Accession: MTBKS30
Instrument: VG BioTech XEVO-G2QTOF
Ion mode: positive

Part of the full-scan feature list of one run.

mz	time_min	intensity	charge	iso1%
407.293	6.48	5.7e2	-	-
625.257	6.48	4.0e2	-	-
525.275	6.48	1.9e2	-	-
485.243	6.48	1.5e2	-	-
457.294	6.49	4.5e2	-	-
217.156	6.49	2.4e2	-	-
483.237	6.49	1.9e2	-	-
253.185	6.49	1.8e2	-	-
752.386	6.49	1.6e2	-	-
426.311	6.50	8.1e2	-	-
691.361	6.50	4.2e2	1	67
444.314	6.50	2.8e2	-	-
487.264	6.50	2.2e2	-	-
199.147	6.50	1.8e2	-	-
768.412	6.50	1.7e2	-	-
116.070	6.50	1.6e2	-	-
527.245	6.53	6.5e2	1	18
1015.519	6.53	5.1e2	-	-
284.614	6.53	4.0e2	-	-
751.393	6.53	3.8e2	-	-
532.326	6.53	3.6e2	-	-
473.288	6.53	2.8e2	-	-
169.977	6.53	2.4e2	-	-
263.148	6.53	2.1e2	-	-
528.236	6.53	2.0e2	-	-
161.130	6.53	1.5e2	-	-
418.255	6.53	1.5e2	-	-
171.101	6.55	8.7e2	-	-
959.546	6.55	5.4e2	-	-
266.163	6.55	3.8e2	-	-
941.562	6.55	3.6e2	-	-
158.002	6.55	3.0e2	-	-
143.070	6.55	3.0e2	-	-
1149.551	6.55	1.8e2	-	-
263.143	6.55	1.6e2	-	-
509.233	6.56	8.5e2	-	-
217.195	6.56	4.0e2	-	-
285.185	6.56	3.2e2	-	-
517.330	6.56	1.9e2	-	-
662.274	6.56	1.3e2	-	-
